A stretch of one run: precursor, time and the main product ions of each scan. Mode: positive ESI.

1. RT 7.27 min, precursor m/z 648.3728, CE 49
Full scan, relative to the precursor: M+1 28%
[110.0659,25] | [111.0414,61] | [121.0656,47] | [125.0585,100] | [129.0490,54] | [131.0665,40] | [133.0840,63] | [196.0778,47] | [329.1095,31] | [387.1245,44]

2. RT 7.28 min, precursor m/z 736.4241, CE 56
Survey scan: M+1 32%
[102.0869,22] | [109.0629,16] | [111.0406,71] | [115.0533,27] | [125.0548,18] | [127.0353,19] | [129.0569,16] | [133.0837,100] | [155.0662,23] | [239.1433,18]

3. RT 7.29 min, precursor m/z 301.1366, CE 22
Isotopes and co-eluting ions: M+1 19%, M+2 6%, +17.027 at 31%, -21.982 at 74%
[106.0834,80] | [107.0833,100] | [133.0958,69] | [136.0793,85] | [143.0808,73] | [174.1302,77] | [190.1252,84] | [212.2318,75] | [218.0447,67] | [274.1161,82]

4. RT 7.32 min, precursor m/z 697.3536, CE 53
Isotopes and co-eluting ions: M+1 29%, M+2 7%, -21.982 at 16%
[115.0537,3] | [133.0860,2] | [151.0914,1] | [198.0593,1] | [199.0937,1] | [255.1224,1] | [697.3522,100]

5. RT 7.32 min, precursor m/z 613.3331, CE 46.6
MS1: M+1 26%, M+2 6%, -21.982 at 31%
[153.0540,2] | [175.0877,3] | [189.1072,3] | [195.0547,2] | [196.0621,2] | [197.0687,3] | [267.0857,3] | [579.3172,2] | [609.9469,2] | [613.3311,100]

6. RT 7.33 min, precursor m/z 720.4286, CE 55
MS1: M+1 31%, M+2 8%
[109.0562,72] | [111.0400,42] | [119.0576,42] | [133.0839,91] | [137.0544,100] | [250.7998,41] | [277.0866,26] | [310.7474,56] | [557.2251,28] | [718.2639,28]

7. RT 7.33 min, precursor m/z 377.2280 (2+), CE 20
[111.0426,31] | [113.0570,14] | [122.0637,18] | [129.0520,11] | [133.0839,100] | [144.0780,14] | [175.0940,15] | [177.1087,24] | [317.2420,15] | [375.1905,14]

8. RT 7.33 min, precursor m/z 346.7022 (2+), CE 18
[109.0975,42] | [111.0417,80] | [122.0646,59] | [131.0666,55] | [133.0826,100] | [133.0959,39] | [173.0794,39] | [177.1085,38] | [217.1813,43] | [242.2339,60]

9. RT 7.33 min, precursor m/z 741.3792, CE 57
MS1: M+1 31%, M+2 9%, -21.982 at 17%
[100.0454,2] | [115.0538,1] | [125.0539,2] | [129.0525,2] | [133.0861,2] | [140.0755,2] | [155.0623,2] | [156.0720,2] | [437.2249,2] | [741.3784,100]

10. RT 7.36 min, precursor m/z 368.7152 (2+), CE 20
[100.0445,13] | [111.0424,31] | [113.0565,13] | [131.0676,12] | [133.0839,100] | [144.0732,11] | [155.0672,32] | [313.1164,10] | [353.1185,25] | [458.9927,10]

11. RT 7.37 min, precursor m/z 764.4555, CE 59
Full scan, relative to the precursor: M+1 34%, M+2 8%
[113.0564,23] | [133.0828,100] | [267.0836,34] | [294.1036,40] | [585.6674,21] | [739.3420,32]

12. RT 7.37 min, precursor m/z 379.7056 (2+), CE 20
[111.0424,42] | [122.5640,21] | [133.0831,100] | [177.1083,26] | [305.1510,22] | [331.1676,21] | [391.1824,27] | [565.2737,60] | [609.2994,74] | [653.3279,21]

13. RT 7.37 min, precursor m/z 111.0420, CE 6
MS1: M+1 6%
[110.0583,2] | [111.0420,100] | [111.0780,14]

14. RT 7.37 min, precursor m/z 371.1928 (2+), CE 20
[109.0630,34] | [111.0424,60] | [122.5627,26] | [133.0840,100] | [134.0863,35] | [166.5898,26] | [206.1130,25] | [313.1131,24] | [565.2740,28] | [609.3046,62]

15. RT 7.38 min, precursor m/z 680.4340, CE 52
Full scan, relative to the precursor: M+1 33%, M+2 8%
[116.0538,51] | [117.0534,59] | [119.0817,77] | [127.0855,76] | [133.0847,100] | [210.1466,65] | [211.1505,82] | [236.1422,64] | [330.1078,82] | [333.1144,79]

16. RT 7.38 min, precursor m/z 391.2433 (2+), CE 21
[109.0619,40] | [111.0415,16] | [126.1256,19] | [133.0831,47] | [155.0816,16] | [163.1083,18] | [313.2094,26] | [331.2209,100] | [332.2230,26] | [741.3760,27]

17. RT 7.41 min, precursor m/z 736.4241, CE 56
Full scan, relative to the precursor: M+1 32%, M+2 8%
[106.9461,19] | [109.0599,29] | [109.0742,8] | [111.0412,75] | [125.0575,25] | [129.0504,19] | [133.0839,100] | [155.0673,33] | [177.1028,9]

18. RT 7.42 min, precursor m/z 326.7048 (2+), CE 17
[102.0656,40] | [102.5687,13] | [124.0777,16] | [133.0845,100] | [166.0823,14] | [177.1089,31] | [223.1500,10] | [253.0441,12] | [283.0901,13] | [311.1090,60]

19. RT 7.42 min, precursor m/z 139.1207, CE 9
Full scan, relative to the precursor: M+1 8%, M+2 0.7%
[111.0437,1] | [121.0603,1] | [139.1204,100]

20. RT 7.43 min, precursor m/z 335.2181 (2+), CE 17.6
[102.0670,20] | [120.0556,6] | [124.0792,5] | [124.2950,4] | [133.0835,100] | [137.0916,3] | [152.0567,4] | [155.0949,8] | [177.1078,14] | [337.1621,6]

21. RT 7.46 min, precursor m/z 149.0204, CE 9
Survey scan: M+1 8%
[105.0673,3] | [107.0420,12] | [109.0611,8] | [110.0586,3] | [121.0253,23] | [121.0884,1] | [130.0166,1] | [131.9350,3] | [132.9673,1] | [149.0201,100]

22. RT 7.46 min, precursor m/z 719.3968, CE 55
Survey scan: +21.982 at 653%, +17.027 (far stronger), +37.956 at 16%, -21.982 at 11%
[109.0635,32] | [111.0403,67] | [133.0841,100] | [155.0647,23] | [161.0933,45] | [165.0964,25] | [233.0594,64] | [234.0617,82] | [248.8040,33] | [462.9637,36]

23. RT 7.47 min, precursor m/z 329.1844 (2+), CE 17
[102.0635,42] | [109.0637,61] | [133.0830,100] | [169.0983,52] | [177.1072,37] | [178.1149,46] | [269.1856,61] | [283.0923,95] | [481.2557,72] | [525.2769,90]

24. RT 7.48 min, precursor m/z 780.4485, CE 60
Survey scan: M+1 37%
[111.0412,100] | [114.0574,67] | [115.0629,41] | [127.0407,31] | [129.0483,76] | [131.0666,32] | [133.0813,99] | [155.0641,42] | [246.0427,33] | [310.7563,35]

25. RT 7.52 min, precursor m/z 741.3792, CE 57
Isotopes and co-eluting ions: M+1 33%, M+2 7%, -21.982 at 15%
[215.1073,1] | [477.2140,3] | [521.2991,3] | [741.3773,100]

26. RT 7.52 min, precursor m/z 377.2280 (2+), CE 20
[100.0503,40] | [109.0630,45] | [122.0609,24] | [131.0692,29] | [133.0838,100] | [144.0749,37] | [155.0680,24] | [173.0758,36] | [185.1127,26] | [317.2382,58]

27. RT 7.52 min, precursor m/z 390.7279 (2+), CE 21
[102.0629,21] | [109.0637,18] | [111.0439,46] | [122.0608,21] | [125.0568,23] | [133.0842,100] | [199.0927,16] | [279.8953,17] | [295.2006,16] | [331.2216,49]

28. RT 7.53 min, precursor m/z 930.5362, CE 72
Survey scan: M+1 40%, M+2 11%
[235.1418,52] | [291.1328,100] | [323.1346,56] | [488.1161,62] | [631.2016,22] | [650.5717,56] | [719.1786,17] | [772.1309,83]

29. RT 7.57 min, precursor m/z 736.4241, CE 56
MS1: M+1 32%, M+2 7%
[117.0911,65] | [125.0569,100] | [133.0815,65] | [155.0677,73] | [189.0701,34]

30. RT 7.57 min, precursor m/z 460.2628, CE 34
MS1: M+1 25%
[105.0642,3] | [107.0839,22] | [119.0832,100] | [120.0865,7] | [129.0524,6] | [135.0771,41] | [136.0807,7] | [151.0737,3] | [174.0729,3] | [181.1013,3]

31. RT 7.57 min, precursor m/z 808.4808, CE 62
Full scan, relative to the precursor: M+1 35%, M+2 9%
[115.0537,79] | [215.1324,33] | [233.0746,100] | [376.1844,10] | [595.6428,80] | [675.1921,21]

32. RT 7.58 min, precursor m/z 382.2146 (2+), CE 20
[100.0494,100] | [106.9482,25] | [113.0548,23] | [122.0613,52] | [128.0759,22] | [129.0524,33] | [133.0826,87] | [144.0748,42] | [610.3017,34] | [741.3818,36]

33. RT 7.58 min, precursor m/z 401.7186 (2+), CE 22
[111.0414,45] | [129.0532,18] | [131.0674,19] | [133.0838,100] | [155.0674,22] | [177.1087,22] | [303.1360,18] | [565.2744,28] | [609.2996,39] | [653.3246,42]

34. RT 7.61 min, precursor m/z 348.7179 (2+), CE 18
[102.0651,24] | [103.0671,9] | [117.0869,4] | [133.0832,100] | [133.5835,10] | [153.0518,11] | [177.1086,29] | [282.2234,5] | [347.0967,6] | [347.1558,11]

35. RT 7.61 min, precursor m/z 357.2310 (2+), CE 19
[102.0649,18] | [109.0627,43] | [124.0781,16] | [133.0828,48] | [134.0854,7] | [155.0947,9] | [177.1130,8] | [297.2148,10] | [315.2270,100] | [316.2296,10]

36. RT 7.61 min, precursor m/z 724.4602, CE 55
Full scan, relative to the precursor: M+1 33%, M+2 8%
[115.0537,27] | [285.0975,100] | [338.0271,81] | [348.0750,47] | [349.1102,69] | [443.8859,35]

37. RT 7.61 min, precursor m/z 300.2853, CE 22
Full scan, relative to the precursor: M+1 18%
[106.0840,19] | [142.1566,10] | [174.0485,11] | [188.1615,100] | [189.1657,19] | [199.1423,11] | [209.0646,14] | [235.0678,9] | [249.0844,9] | [300.2848,73]

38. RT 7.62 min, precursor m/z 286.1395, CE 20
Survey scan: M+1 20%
[112.0735,22] | [115.0514,18] | [135.0410,53] | [143.0467,29] | [159.0418,5] | [171.0414,18] | [173.0561,14] | [201.0518,100] | [202.0538,17] | [286.1394,30]

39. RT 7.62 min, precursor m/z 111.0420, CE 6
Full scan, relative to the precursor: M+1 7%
[111.0420,100] | [111.0775,12] | [111.0950,2] | [111.1155,1]

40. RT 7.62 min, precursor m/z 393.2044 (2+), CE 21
[111.0438,35] | [113.0556,33] | [133.0837,100] | [134.0864,27] | [144.5749,22] | [155.0686,29] | [391.1837,26] | [393.2027,24] | [565.2732,51] | [653.3245,32]

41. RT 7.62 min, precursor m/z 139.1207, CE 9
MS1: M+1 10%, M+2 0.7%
[137.0403,3] | [139.1205,100]

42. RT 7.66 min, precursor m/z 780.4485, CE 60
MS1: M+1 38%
[101.0581,30] | [102.0515,100] | [111.0436,31] | [117.0760,20] | [125.0568,64] | [155.0660,92] | [173.1069,17] | [619.9380,8]

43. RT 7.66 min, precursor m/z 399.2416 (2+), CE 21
[100.0490,22] | [111.0422,15] | [113.0569,9] | [122.0624,20] | [131.0692,15] | [133.0837,100] | [144.0730,15] | [156.0722,9] | [177.1076,14] | [195.1190,9]

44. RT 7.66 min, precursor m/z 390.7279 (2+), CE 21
[111.0414,70] | [125.0570,33] | [129.0499,39] | [131.0672,27] | [133.0856,99] | [140.0799,30] | [155.0651,55] | [155.0973,28] | [263.1444,29] | [331.2213,100]

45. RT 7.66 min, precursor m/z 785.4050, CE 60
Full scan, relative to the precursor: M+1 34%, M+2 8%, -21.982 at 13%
[101.0161,5] | [102.0865,4] | [125.0568,3] | [133.0811,7] | [189.0941,4] | [192.0946,5] | [199.0734,5] | [216.1256,4] | [506.2927,5] | [785.4044,100]

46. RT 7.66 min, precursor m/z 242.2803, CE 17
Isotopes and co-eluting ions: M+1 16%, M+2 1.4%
[125.9806,3] | [127.0196,7] | [130.1557,27] | [131.0825,3] | [182.9007,2] | [183.8867,2] | [195.0742,2] | [211.0760,2] | [226.0779,3] | [242.2796,100]

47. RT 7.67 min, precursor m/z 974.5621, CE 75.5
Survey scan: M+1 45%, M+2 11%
[135.0022,72] | [138.8961,15] | [195.0609,89] | [212.1056,31] | [730.7122,100]

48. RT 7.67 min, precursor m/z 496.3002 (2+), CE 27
[104.1051,87] | [111.0419,38] | [113.0582,19] | [133.0836,94] | [137.0578,16] | [155.0681,26] | [184.0708,100] | [199.0929,28] | [313.2656,12] | [455.3046,18]

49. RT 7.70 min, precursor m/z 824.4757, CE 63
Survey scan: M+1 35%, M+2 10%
[111.0443,100] | [115.0574,82] | [117.0873,49] | [125.0568,22] | [564.7491,39] | [590.9946,30]

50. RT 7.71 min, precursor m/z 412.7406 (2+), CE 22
[100.0480,14] | [111.0407,38] | [113.0565,19] | [133.0831,100] | [155.0660,27] | [171.0968,13] | [177.1072,14] | [233.0653,12] | [261.1293,14] | [269.2075,11]

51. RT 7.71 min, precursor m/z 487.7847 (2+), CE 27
[111.0407,42] | [113.0570,32] | [119.0822,70] | [121.1006,22] | [133.0844,100] | [146.0918,19] | [165.1097,21] | [195.1201,24] | [199.0886,30] | [240.1519,19]

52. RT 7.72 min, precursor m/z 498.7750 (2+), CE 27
[104.1039,50] | [111.0413,18] | [113.0565,11] | [129.0503,11] | [133.0835,100] | [155.0663,15] | [177.1073,16] | [184.0698,65] | [803.4135,14] | [847.4333,14]

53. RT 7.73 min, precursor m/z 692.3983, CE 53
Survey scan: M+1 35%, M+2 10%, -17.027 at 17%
[106.9471,65] | [111.0432,42] | [115.0513,33] | [133.0831,51] | [155.0656,63] | [174.0879,28] | [195.0611,100] | [201.0488,43] | [236.1218,31] | [261.1320,28]

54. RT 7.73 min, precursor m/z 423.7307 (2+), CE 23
[111.0421,30] | [122.0637,20] | [131.0673,20] | [133.0836,100] | [134.0868,28] | [144.0748,19] | [177.1090,17] | [609.3001,22] | [653.3260,36] | [697.3533,25]

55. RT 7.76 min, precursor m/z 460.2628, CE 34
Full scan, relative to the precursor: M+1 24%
[104.0391,3] | [107.0826,9] | [108.0862,5] | [111.0409,8] | [119.0830,100] | [120.0866,6] | [129.0529,3] | [135.0788,34] | [147.0612,2] | [157.0988,2]

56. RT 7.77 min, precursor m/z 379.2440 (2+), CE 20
[102.0665,49] | [102.5683,6] | [111.0406,4] | [124.0791,13] | [133.0838,100] | [146.0905,9] | [155.1033,7] | [177.1082,22] | [195.1180,5] | [199.1222,7]

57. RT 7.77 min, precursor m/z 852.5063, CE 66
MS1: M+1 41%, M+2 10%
[102.0866,72] | [109.0628,73] | [111.0381,36] | [115.0537,98] | [155.0681,57] | [234.0650,100] | [262.0780,25] | [334.7693,45] | [593.2225,41]

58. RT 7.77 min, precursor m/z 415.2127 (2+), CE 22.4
[111.0414,10] | [119.0834,100] | [120.0871,11] | [122.0689,5] | [133.0841,12] | [134.0866,7] | [147.1119,4] | [155.0677,5] | [175.1437,5] | [697.3467,5]

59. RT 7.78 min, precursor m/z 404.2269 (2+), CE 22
[100.0492,76] | [119.0469,100] | [127.0360,31] | [133.0831,51] | [177.1104,41] | [402.1880,33] | [436.2169,30] | [609.3022,35] | [610.3015,41] | [785.3995,85]

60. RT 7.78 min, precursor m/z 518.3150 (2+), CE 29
[104.1036,13] | [111.0417,37] | [113.0567,16] | [133.0834,100] | [155.0653,17] | [157.0817,9] | [177.1083,21] | [243.1178,14] | [287.1439,8] | [399.1751,8]

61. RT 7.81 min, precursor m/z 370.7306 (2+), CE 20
[102.0655,27] | [122.0628,20] | [124.0774,14] | [133.0836,100] | [137.1317,17] | [207.1164,12] | [209.1835,14] | [311.2154,15] | [315.1280,14] | [369.1463,15]

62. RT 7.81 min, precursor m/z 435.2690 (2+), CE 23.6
[105.0675,28] | [111.0415,15] | [119.0834,49] | [120.0869,18] | [131.0666,14] | [133.0838,100] | [135.0760,15] | [177.1094,18] | [189.0394,11] | [412.1786,15]

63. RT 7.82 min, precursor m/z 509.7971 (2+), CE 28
[100.0733,20] | [111.0412,36] | [113.0567,57] | [133.0835,100] | [137.0545,25] | [155.0667,24] | [181.0874,22] | [195.1279,22] | [199.0920,19] | [263.1468,23]

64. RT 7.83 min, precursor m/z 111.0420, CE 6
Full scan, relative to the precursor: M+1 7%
[111.0415,100] | [111.0776,13] | [111.1097,1]

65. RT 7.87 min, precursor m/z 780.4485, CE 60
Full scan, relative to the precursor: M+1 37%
[104.1031,88] | [111.0420,100] | [133.0810,62] | [152.0549,41] | [243.2818,34] | [277.0926,30] | [295.1114,34] | [351.1238,37] | [512.9991,28] | [533.7935,68]

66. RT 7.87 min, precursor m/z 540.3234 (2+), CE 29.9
[111.0423,25] | [113.0599,7] | [133.0835,100] | [155.0679,10] | [177.1082,15] | [184.0668,8] | [195.1194,9] | [199.0959,5] | [239.1433,7] | [243.1198,5]

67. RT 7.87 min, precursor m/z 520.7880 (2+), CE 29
[104.1047,15] | [111.0418,35] | [113.0573,16] | [133.0837,100] | [155.0659,12] | [177.1094,30] | [195.1200,14] | [803.4092,13] | [847.4379,13] | [891.4619,16]

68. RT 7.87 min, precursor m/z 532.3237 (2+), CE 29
[113.0565,11] | [127.0749,13] | [133.0836,100] | [137.0583,18] | [155.0681,35] | [182.0681,12] | [243.1206,10] | [269.1839,15] | [287.1314,10] | [451.1477,10]

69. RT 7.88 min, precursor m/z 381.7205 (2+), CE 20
[102.0668,17] | [102.5654,8] | [133.0840,100] | [177.1087,20] | [262.1183,9] | [325.1360,13] | [525.2793,14] | [569.3048,17] | [570.3071,15] | [613.3305,10]

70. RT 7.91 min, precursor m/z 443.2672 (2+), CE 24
[111.0419,32] | [122.0622,12] | [129.0507,19] | [131.0674,8] | [133.0831,100] | [144.0759,18] | [155.0677,10] | [175.0929,8] | [177.1080,11] | [199.0907,8]

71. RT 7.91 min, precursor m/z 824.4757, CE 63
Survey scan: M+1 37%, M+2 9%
[133.0834,100]

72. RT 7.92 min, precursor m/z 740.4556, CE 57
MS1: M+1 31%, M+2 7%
[102.0870,54] | [111.0436,44] | [133.0894,31] | [155.0641,31] | [202.0801,67] | [241.1396,29] | [293.0722,100] | [317.0844,30] | [406.7104,25] | [481.1680,20]

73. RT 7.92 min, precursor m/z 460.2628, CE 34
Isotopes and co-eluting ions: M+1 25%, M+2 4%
[101.0563,3] | [107.0833,9] | [108.0846,2] | [111.0460,2] | [119.0828,100] | [120.0876,17] | [123.0784,4] | [133.0836,4] | [135.0779,27] | [307.0947,3]

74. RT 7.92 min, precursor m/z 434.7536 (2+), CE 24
[119.0834,100] | [120.0862,34] | [121.0599,23] | [122.0649,49] | [129.0527,36] | [133.0832,90] | [135.0761,21] | [136.0826,27] | [155.0689,20] | [177.1077,68]

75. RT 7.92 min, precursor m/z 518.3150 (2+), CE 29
[102.0658,14] | [111.0412,18] | [113.0562,9] | [130.0931,12] | [131.0688,15] | [133.0836,100] | [155.0678,13] | [175.0921,7] | [195.1193,15] | [243.1264,9]

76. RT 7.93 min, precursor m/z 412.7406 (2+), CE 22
[100.5513,29] | [109.0642,39] | [111.0458,30] | [125.0579,30] | [133.0836,100] | [134.0864,33] | [145.0992,28] | [175.2492,34] | [177.1225,38] | [339.1613,29]

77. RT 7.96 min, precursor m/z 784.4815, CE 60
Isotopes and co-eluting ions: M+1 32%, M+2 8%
[114.0582,100] | [133.0838,79] | [331.1454,19] | [570.1582,17]

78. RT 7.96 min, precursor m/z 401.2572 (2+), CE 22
[102.0659,52] | [102.5671,12] | [124.0784,47] | [133.0832,100] | [134.0873,10] | [155.5945,10] | [173.0766,10] | [177.1106,21] | [178.1158,13] | [231.0732,12]

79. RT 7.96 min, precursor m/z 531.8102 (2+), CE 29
[100.0452,9] | [109.0271,16] | [111.0416,58] | [115.0360,11] | [115.0730,15] | [133.0833,100] | [134.0865,15] | [151.0931,14] | [155.0684,11] | [243.1187,23]

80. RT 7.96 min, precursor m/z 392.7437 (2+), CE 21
[100.0491,10] | [102.0659,49] | [124.0779,30] | [133.0841,100] | [134.0860,12] | [146.0875,9] | [155.0962,18] | [177.1101,19] | [251.1555,8] | [391.1837,11]

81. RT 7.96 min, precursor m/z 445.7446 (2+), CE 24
[100.0492,36] | [111.0420,36] | [122.0637,32] | [133.0833,100] | [134.0870,24] | [144.0740,19] | [155.0674,23] | [653.3215,19] | [697.3469,31] | [741.3777,20]

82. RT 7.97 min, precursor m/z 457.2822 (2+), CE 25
[111.0430,23] | [113.0574,15] | [125.0570,17] | [133.0833,100] | [134.1020,13] | [155.0647,24] | [155.0800,12] | [177.1117,17] | [296.0865,13] | [455.3060,99]

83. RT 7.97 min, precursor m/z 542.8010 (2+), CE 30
[111.0421,41] | [113.0575,33] | [131.0681,14] | [133.0843,100] | [155.0674,21] | [177.1105,18] | [195.1186,18] | [199.0924,15] | [349.1756,12] | [891.4622,17]

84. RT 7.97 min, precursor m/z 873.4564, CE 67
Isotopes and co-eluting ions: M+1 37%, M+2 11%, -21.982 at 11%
[107.0439,17] | [111.0435,87] | [114.0606,36] | [133.0846,100] | [137.0667,26] | [622.5604,27] | [634.1369,37] | [644.1557,14] | [645.2816,15] | [873.4536,81]

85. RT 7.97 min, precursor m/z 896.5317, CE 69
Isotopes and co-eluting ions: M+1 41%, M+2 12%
[146.9800,45] | [158.0840,84] | [162.0493,30] | [193.0348,38] | [223.9940,100] | [243.0150,46] | [493.1747,40] | [563.2463,73] | [626.2339,25] | [677.6740,26]

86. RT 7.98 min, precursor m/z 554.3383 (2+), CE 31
[109.0239,14] | [111.0423,45] | [113.0588,14] | [121.0547,12] | [121.0854,12] | [125.0570,22] | [133.0840,100] | [177.1095,16] | [199.0926,16] | [243.1188,14]

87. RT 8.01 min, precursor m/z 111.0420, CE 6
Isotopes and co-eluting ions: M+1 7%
[111.0422,100] | [111.0789,9]

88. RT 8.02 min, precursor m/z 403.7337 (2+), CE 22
[102.0661,9] | [102.5658,16] | [131.0667,10] | [133.0838,100] | [144.0742,15] | [177.1083,23] | [525.2830,8] | [569.3045,14] | [613.3321,24] | [657.3583,14]

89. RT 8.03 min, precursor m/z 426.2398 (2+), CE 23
[106.9467,66] | [108.9437,36] | [111.0415,81] | [122.0610,40] | [129.0537,42] | [133.0835,100] | [137.0559,36] | [177.1074,44] | [271.1953,38] | [829.4275,57]

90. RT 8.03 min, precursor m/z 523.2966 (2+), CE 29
[102.0887,31] | [104.1059,66] | [111.0422,21] | [133.0847,72] | [155.0686,25] | [184.0693,100] | [349.1767,29] | [481.2526,22] | [521.2486,61] | [759.3906,17]

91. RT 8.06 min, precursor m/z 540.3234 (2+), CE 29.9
[111.0410,33] | [113.0597,18] | [131.0673,12] | [133.0852,100] | [155.0657,9] | [177.1213,10] | [195.1178,8] | [287.1418,10] | [288.1451,8] | [332.8100,9]

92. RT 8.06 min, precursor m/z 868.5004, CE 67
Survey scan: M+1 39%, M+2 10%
[108.9465,100] | [115.0335,60] | [267.0914,46] | [271.0612,27] | [493.1499,35] | [511.9312,52]

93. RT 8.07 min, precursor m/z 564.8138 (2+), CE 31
[111.0416,25] | [113.0578,9] | [133.0838,100] | [151.0954,8] | [155.0676,13] | [177.1090,20] | [195.1188,10] | [217.1014,11] | [305.1507,10] | [393.2046,8]

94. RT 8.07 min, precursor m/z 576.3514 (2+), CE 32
[111.0402,20] | [113.0574,24] | [115.0541,30] | [127.0723,14] | [133.0832,100] | [137.0577,16] | [146.9814,22] | [155.0654,15] | [283.1695,13] | [545.2729,22]

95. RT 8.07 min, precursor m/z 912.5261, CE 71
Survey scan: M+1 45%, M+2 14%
[136.0846,30] | [137.0591,100] | [233.0644,45] | [305.0893,35] | [330.9937,8] | [507.7670,14] | [582.6833,31] | [603.2051,22] | [710.2801,21] | [852.4555,51]

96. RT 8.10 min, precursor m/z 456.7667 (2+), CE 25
[100.0449,22] | [111.0426,13] | [119.0900,14] | [125.0571,9] | [129.0496,10] | [133.0828,100] | [145.0864,10] | [155.0659,20] | [200.0965,11] | [425.2255,9]

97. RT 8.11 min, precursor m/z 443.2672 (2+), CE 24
[100.0470,13] | [111.0421,21] | [117.0891,22] | [119.0833,15] | [122.0624,41] | [123.1150,11] | [131.0682,19] | [133.0848,100] | [173.0797,25] | [177.1068,15]

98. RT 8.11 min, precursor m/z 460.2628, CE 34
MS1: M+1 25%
[107.0837,24] | [108.0870,4] | [119.0834,100] | [120.0877,23] | [135.0781,36] | [136.0807,6] | [143.0805,5] | [199.1472,4] | [347.1996,5] | [419.2010,4]

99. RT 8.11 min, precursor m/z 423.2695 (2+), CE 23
[102.0660,16] | [122.0621,8] | [124.0775,21] | [124.5759,8] | [131.0682,9] | [132.0744,6] | [133.0837,100] | [146.0909,7] | [155.0948,6] | [177.1112,23]

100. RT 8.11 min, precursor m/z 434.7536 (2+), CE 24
[107.0827,50] | [109.0615,25] | [109.0998,24] | [119.0848,97] | [133.0833,100] | [134.0987,21] | [135.0768,60] | [155.0649,28] | [217.1005,36] | [423.2180,33]

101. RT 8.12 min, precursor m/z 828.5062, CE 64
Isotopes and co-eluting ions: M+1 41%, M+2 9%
[100.0524,35] | [127.0392,30] | [131.0664,40] | [132.1001,40] | [133.0837,100] | [233.0656,59] | [253.1395,39] | [305.0868,34] | [419.2010,48] | [534.2198,32]

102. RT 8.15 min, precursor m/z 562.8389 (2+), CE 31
[111.0413,28] | [113.0579,13] | [131.0674,10] | [133.0837,100] | [137.0577,8] | [155.0677,21] | [177.1084,21] | [195.1177,12] | [199.0927,9] | [239.1441,8]

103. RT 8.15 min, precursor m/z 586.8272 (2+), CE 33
[111.0434,16] | [113.0573,9] | [115.0546,8] | [133.0832,100] | [155.0661,9] | [173.0752,9] | [177.1096,14] | [393.2022,8] | [437.2263,11] | [979.5159,7]

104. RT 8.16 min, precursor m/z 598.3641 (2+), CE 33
[111.0403,42] | [113.0590,24] | [115.0552,17] | [133.0841,100] | [137.0583,17] | [155.0679,39] | [159.0796,24] | [177.1076,38] | [314.0648,20] | [570.3083,17]

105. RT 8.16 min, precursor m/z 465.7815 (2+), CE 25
[111.0409,17] | [113.0580,9] | [122.0615,14] | [131.0668,16] | [133.0838,100] | [134.0859,17] | [144.0782,13] | [155.0656,11] | [155.0986,10] | [177.1077,8]

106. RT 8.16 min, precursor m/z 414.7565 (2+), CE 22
[102.0664,5] | [105.0679,2] | [109.0624,4] | [119.0831,100] | [120.0873,6] | [133.0836,8] | [133.0961,4] | [151.1074,4] | [173.1267,2] | [271.2018,3]

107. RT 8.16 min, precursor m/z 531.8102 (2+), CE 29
[111.0423,19] | [113.0575,22] | [133.0593,23] | [133.0844,100] | [135.0707,20] | [177.1071,17] | [195.0652,18] | [313.0691,17] | [321.1167,17] | [420.2242,20]

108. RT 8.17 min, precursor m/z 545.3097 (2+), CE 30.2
[104.1050,34] | [111.0409,56] | [113.0571,16] | [133.0846,68] | [184.0683,100] | [217.1018,34] | [261.1242,21] | [393.2029,25] | [891.4651,52] | [935.4945,17]

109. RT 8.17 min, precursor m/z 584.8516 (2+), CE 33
[111.0421,12] | [113.0573,6] | [133.0839,100] | [137.0565,8] | [151.0919,8] | [155.0683,8] | [175.0926,7] | [177.1091,14] | [239.1446,6] | [287.1438,8]

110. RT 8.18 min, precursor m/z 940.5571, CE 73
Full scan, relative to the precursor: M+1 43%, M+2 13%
[111.0660,100] | [177.1058,65] | [184.0707,59] | [221.1205,49] | [545.2582,53] | [566.0161,32] | [566.0990,32] | [583.9285,22] | [807.7877,68] | [937.4976,96]

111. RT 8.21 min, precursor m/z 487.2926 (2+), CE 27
[100.0489,9] | [111.0413,32] | [122.0643,18] | [131.0670,14] | [133.0840,100] | [134.0863,11] | [155.0669,20] | [175.0925,11] | [177.1079,26] | [199.0939,11]

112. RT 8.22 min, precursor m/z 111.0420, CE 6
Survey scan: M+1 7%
[111.0416,100] | [111.0772,7]

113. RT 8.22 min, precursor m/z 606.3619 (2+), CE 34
[111.0421,19] | [113.0593,12] | [114.0589,12] | [115.0537,23] | [116.0567,7] | [117.0897,9] | [131.0670,22] | [133.0840,100] | [155.0679,17] | [177.1082,21]

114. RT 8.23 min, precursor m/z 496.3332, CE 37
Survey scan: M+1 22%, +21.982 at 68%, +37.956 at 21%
[104.1050,58] | [105.1073,6] | [124.9977,20] | [145.0124,1] | [166.0605,5] | [184.0705,100] | [185.0740,5] | [189.0377,2] | [194.0691,1] | [277.0896,1]

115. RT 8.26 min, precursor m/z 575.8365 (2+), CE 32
[111.0421,31] | [113.0580,24] | [125.0572,17] | [131.0665,20] | [133.0839,100] | [151.0931,20] | [155.0695,13] | [177.1071,17] | [243.1180,24] | [287.1420,23]

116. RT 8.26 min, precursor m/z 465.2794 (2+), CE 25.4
[111.0431,18] | [114.0592,15] | [118.0906,17] | [122.0649,14] | [133.0829,100] | [137.0587,14] | [144.0771,17] | [155.0660,20] | [177.1148,14] | [463.2948,21]

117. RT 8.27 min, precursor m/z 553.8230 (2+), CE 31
[104.1037,23] | [107.0685,19] | [111.0434,41] | [119.0475,16] | [133.0834,100] | [151.0935,21] | [207.1185,18] | [217.9379,21] | [283.1746,17] | [516.1750,26]

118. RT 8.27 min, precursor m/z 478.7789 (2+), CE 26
[102.0890,19] | [111.0408,63] | [122.0661,56] | [129.0526,20] | [133.0843,100] | [151.1214,21] | [166.0909,21] | [169.0813,34] | [177.1094,30] | [337.2723,23]

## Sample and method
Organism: Homo sapiens
Acquired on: Agilent 6550 QTOF
Material: follicular fluid
Clinical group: unexplained infertility
Method: RPLC positive mode
Run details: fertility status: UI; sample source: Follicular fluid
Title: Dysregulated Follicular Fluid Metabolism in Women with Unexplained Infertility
